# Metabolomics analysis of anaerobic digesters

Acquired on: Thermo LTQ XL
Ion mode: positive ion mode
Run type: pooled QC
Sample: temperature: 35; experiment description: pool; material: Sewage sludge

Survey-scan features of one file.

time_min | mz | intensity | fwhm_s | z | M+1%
16.97 | 96.921 | 1.8e4 | 35 | - | -
16.97 | 167.963 | 1.6e4 | 75 | - | -
16.97 | 256.950 | 1.3e4 | 27 | - | -
16.97 | 358.367 | 1.1e4 | 9 | - | -
16.97 | 139.992 | 9.7e3 | 16 | - | -
16.97 | 194.619 | 8.4e3 | 55 | - | -
16.99 | 262.981 | 1.1e4 | 19 | - | -
17.02 | 164.107 | 8.5e4 | 11 | - | -
17.02 | 164.113 | 6.8e4 | 23 | - | -
17.02 | 164.106 | 5.8e4 | 11 | - | -
17.02 | 158.985 | 1.8e4 | 22 | - | -
17.02 | 524.305 | 1.4e4 | 36 | - | -
17.02 | 109.076 | 1.2e4 | 13 | - | -
17.02 | 267.171 | 9.6e3 | 6 | - | -
17.02 | 59.073 | 9.5e3 | 40 | - | -
17.02 | 146.095 | 9.5e3 | 5 | - | -
17.05 | 177.006 | 9.6e3 | 16 | - | -
17.06 | 204.994 | 3.3e4 | 85 | - | -
17.06 | 200.018 | 2.0e4 | 26 | - | -
17.06 | 208.990 | 1.3e4 | 26 | - | -
17.06 | 611.354 | 1.2e4 | 47 | - | -
17.06 | 65.019 | 8.5e3 | 8 | - | -
17.06 | 218.974 | 7.9e3 | 8 | - | -
17.08 | 144.981 | 4.2e4 | 94 | - | -
17.08 | 164.116 | 2.1e4 | 15 | - | -
17.08 | 218.943 | 8.4e3 | 29 | - | -
17.08 | 358.367 | 7.9e3 | 11 | - | -
17.09 | 176.139 | 3.3e4 | 33 | - | -
17.09 | 104.992 | 3.0e4 | 8 | - | -
17.09 | 98.975 | 2.3e4 | 10 | - | -
17.09 | 151.096 | 1.6e4 | 17 | - | -
17.09 | 459.350 | 9.1e3 | 20 | - | -
17.09 | 217.105 | 9.0e3 | 11 | - | -
17.11 | 158.996 | 2.1e5 | 4 | - | -
17.11 | 158.012 | 1.4e5 | 68 | - | -
17.11 | 60.057 | 8.4e3 | 4 | - | -
17.12 | 202.018 | 1.2e4 | 22 | - | -
17.12 | 240.015 | 9.2e3 | 26 | - | -
17.13 | 74.096 | 1.3e5 | 60 | - | -
17.13 | 306.264 | 8.7e3 | 7 | - | -
17.13 | 261.130 | 8.0e3 | 23 | - | -
17.15 | 112.895 | 2.6e4 | 18 | - | -
17.15 | 159.999 | 1.1e4 | 38 | - | -
17.15 | 143.994 | 8.5e3 | 12 | - | -
17.16 | 326.067 | 1.3e4 | 37 | - | -
17.18 | 98.975 | 2.6e4 | 11 | - | -
17.18 | 463.306 | 1.5e4 | 8 | - | -
17.18 | 199.180 | 1.3e4 | 17 | - | -
17.18 | 155.154 | 1.3e4 | 16 | - | -
17.19 | 165.965 | 2.2e4 | 57 | - | -
17.19 | 193.143 | 1.5e4 | 8 | - | -
17.19 | 197.955 | 1.2e4 | 7 | - | -
17.21 | 268.097 | 1.4e4 | 11 | - | -
17.21 | 146.094 | 1.4e4 | 21 | - | -
17.22 | 164.114 | 3.9e4 | 10 | - | -
17.22 | 105.042 | 1.9e4 | 5 | - | -
17.22 | 60.057 | 1.8e4 | 14 | - | -
17.22 | 358.012 | 1.2e4 | 5 | - | -
17.22 | 286.106 | 1.0e4 | 10 | - | -
17.25 | 164.120 | 1.5e4 | 10 | - | -
17.25 | 80.993 | 1.5e4 | 10 | - | -
17.25 | 164.099 | 1.3e4 | 45 | - | -
17.27 | 200.026 | 3.9e4 | 22 | - | -
17.27 | 200.028 | 2.5e4 | 12 | - | -
17.27 | 286.107 | 1.6e4 | 25 | - | -
17.27 | 474.973 | 1.3e4 | 40 | - | -
17.27 | 166.113 | 1.1e4 | 29 | - | -
17.27 | 83.060 | 1.0e4 | 20 | - | -
17.27 | 499.373 | 8.5e3 | 5 | - | -
17.28 | 241.528 | 1.1e4 | 31 | - | -
17.28 | 213.935 | 1.1e4 | 8 | - | -
17.30 | 287.116 | 7.6e4 | 56 | 1 | 12
17.30 | 124.095 | 1.8e4 | 9 | - | -
17.30 | 508.330 | 8.8e3 | 13 | - | -
17.30 | 191.022 | 8.2e3 | 6 | - | -
17.31 | 158.996 | 2.0e5 | 15 | - | -
17.31 | 87.091 | 2.8e4 | 11 | - | -
17.31 | 146.093 | 2.4e4 | 13 | - | -
17.31 | 104.107 | 1.6e4 | 32 | - | -
17.31 | 104.992 | 1.5e4 | 7 | - | -
17.31 | 306.263 | 1.1e4 | 15 | - | -
17.31 | 317.989 | 9.0e3 | 16 | - | -
17.33 | 124.094 | 2.7e4 | 4 | - | -
17.33 | 325.073 | 1.8e4 | 35 | - | -
17.33 | 164.118 | 1.6e4 | 8 | - | -
17.33 | 66.149 | 1.3e4 | 20 | - | -
17.33 | 139.988 | 1.2e4 | 18 | - | -
17.33 | 180.994 | 9.2e3 | 8 | - | -
17.33 | 464.306 | 9.1e3 | 21 | - | -
17.34 | 131.162 | 1.3e4 | 12 | - | -
17.36 | 207.159 | 9.2e3 | 29 | - | -
17.37 | 195.122 | 7.9e3 | 11 | - | -
17.39 | 165.109 | 1.8e5 | 15 | 1 | 7
17.39 | 480.279 | 8.2e3 | 10 | - | -
17.40 | 268.103 | 1.5e4 | 13 | - | -
17.40 | 164.140 | 1.2e4 | 27 | - | -
17.40 | 277.477 | 1.1e4 | 23 | - | -
17.40 | 183.061 | 1.1e4 | 18 | - | -
17.40 | 411.322 | 1.0e4 | 23 | - | -
17.40 | 217.104 | 9.2e3 | 29 | - | -
17.42 | 273.167 | 9.6e3 | 18 | - | -
17.43 | 158.996 | 1.8e5 | 14 | 1 | 6
17.43 | 164.079 | 1.3e4 | 34 | - | -
17.43 | 223.005 | 1.2e4 | 8 | - | -
17.48 | 87.091 | 2.0e4 | 4 | - | -
17.49 | 98.975 | 1.9e4 | 5 | - | -
17.49 | 90.525 | 1.0e4 | 4 | - | -
17.51 | 146.980 | 2.0e4 | 39 | - | -
17.51 | 163.132 | 9.1e3 | 12 | - | -
17.52 | 131.162 | 9.5e3 | 21 | - | -
17.54 | 164.116 | 2.4e4 | 46 | - | -
17.54 | 104.992 | 1.6e4 | 14 | - | -
17.55 | 165.109 | 1.8e5 | 21 | - | -
17.55 | 81.987 | 4.8e4 | 71 | - | -
17.55 | 286.119 | 2.7e4 | 5 | - | -
17.55 | 225.002 | 8.9e3 | 18 | - | -
17.57 | 183.047 | 1.4e4 | 32 | - | -
17.58 | 287.116 | 7.8e4 | 13 | - | -
17.60 | 164.103 | 1.8e4 | 8 | - | -
17.60 | 168.122 | 1.6e4 | 21 | - | -
17.60 | 165.115 | 8.5e3 | 5 | - | -
17.61 | 88.075 | 9.1e4 | 135 | - | -
17.63 | 524.306 | 1.1e4 | 14 | - | -
17.63 | 256.950 | 9.7e3 | 21 | - | -
17.63 | 69.044 | 9.5e3 | 5 | - | -
17.63 | 199.180 | 7.9e3 | 16 | - | -
17.64 | 164.117 | 1.9e4 | 4 | - | -
17.64 | 358.367 | 8.4e3 | 18 | - | -
17.67 | 80.993 | 1.6e4 | 30 | - | -
17.67 | 326.066 | 1.4e4 | 21 | - | -
17.67 | 124.086 | 1.1e4 | 43 | - | -
17.67 | 358.012 | 1.0e4 | 21 | - | -
17.67 | 317.988 | 8.3e3 | 9 | - | -
17.69 | 181.028 | 3.8e5 | 13 | - | -
17.69 | 141.005 | 1.2e4 | 63 | - | -
17.70 | 287.116 | 8.3e4 | 10 | - | -
17.70 | 391.284 | 1.4e4 | 109 | - | -
17.70 | 104.107 | 1.1e4 | 10 | - | -
17.72 | 77.071 | 2.6e4 | 11 | - | -
17.72 | 261.130 | 9.3e3 | 10 | - | -
17.73 | 87.091 | 1.6e4 | 17 | - | -
17.75 | 243.287 | 9.6e3 | 29 | - | -
17.76 | 59.059 | 4.8e4 | 10 | - | -
17.76 | 200.026 | 3.8e4 | 6 | - | -
17.76 | 286.119 | 3.3e4 | 4 | - | -
17.76 | 286.108 | 1.8e4 | 6 | - | -
17.76 | 200.042 | 1.3e4 | 42 | - | -
17.76 | 262.981 | 1.2e4 | 24 | - | -
17.76 | 193.143 | 1.1e4 | 14 | - | -
17.76 | 195.122 | 9.0e3 | 20 | - | -
17.76 | 59.047 | 8.8e3 | 167 | - | -
17.76 | 83.060 | 8.0e3 | 9 | - | -
17.77 | 200.018 | 2.0e4 | 16 | - | -
17.77 | 114.091 | 1.8e4 | 79 | - | -
17.77 | 79.990 | 1.6e4 | 7 | - | -
17.77 | 204.141 | 1.1e4 | 68 | - | -
17.77 | 139.991 | 1.0e4 | 12 | - | -
17.79 | 287.116 | 7.1e4 | 5 | 1 | 14
17.79 | 112.895 | 2.4e4 | 41 | - | -
17.79 | 146.094 | 1.9e4 | 12 | - | -
17.79 | 199.001 | 8.3e3 | 20 | - | -
17.82 | 411.321 | 1.1e4 | 15 | - | -
17.82 | 109.075 | 9.0e3 | 8 | - | -
17.82 | 241.528 | 8.0e3 | 24 | - | -
17.83 | 219.036 | 1.4e4 | 28 | - | -
17.83 | 524.305 | 1.1e4 | 26 | - | -
17.86 | 87.091 | 1.9e4 | 26 | - | -
17.86 | 98.975 | 1.6e4 | 21 | - | -
17.86 | 325.073 | 1.6e4 | 20 | - | -
17.86 | 464.305 | 9.6e3 | 7 | - | -
17.86 | 197.955 | 9.2e3 | 21 | - | -
17.86 | 59.073 | 9.0e3 | 72 | - | -
17.88 | 140.001 | 4.0e5 | 11 | - | -
17.89 | 117.113 | 1.3e4 | 36 | - | -
17.91 | 287.116 | 8.5e4 | 11 | - | -
17.91 | 104.992 | 2.2e4 | 70 | - | -
17.91 | 268.098 | 1.7e4 | 13 | - | -
17.91 | 365.156 | 9.6e3 | 6 | - | -
17.92 | 158.984 | 1.4e4 | 15 | - | -
17.92 | 256.950 | 8.6e3 | 15 | - | -
17.94 | 358.368 | 1.0e4 | 9 | - | -
17.94 | 317.989 | 1.0e4 | 8 | - | -
17.94 | 83.060 | 9.3e3 | 31 | - | -
17.95 | 391.284 | 1.4e4 | 13 | - | -
17.95 | 207.158 | 8.5e3 | 11 | - | -
17.97 | 256.939 | 1.0e4 | 23 | - | -
17.97 | 167.110 | 9.1e3 | 17 | - | -
17.97 | 194.622 | 8.1e3 | 53 | - | -
17.97 | 172.152 | 7.6e3 | 10 | - | -
17.98 | 140.001 | 4.1e5 | 8 | - | -
18.00 | 200.018 | 1.7e4 | 11 | - | -
18.00 | 199.180 | 9.0e3 | 25 | - | -
18.03 | 164.105 | 5.0e4 | 4 | - | -
18.03 | 164.116 | 1.8e4 | 30 | - | -
18.03 | 158.985 | 1.7e4 | 6 | - | -
18.03 | 151.096 | 1.5e4 | 14 | - | -
18.03 | 81.520 | 1.1e4 | 7 | - | -
18.03 | 191.022 | 9.5e3 | 7 | - | -
18.03 | 139.992 | 8.9e3 | 7 | - | -
18.04 | 105.042 | 1.5e4 | 12 | - | -
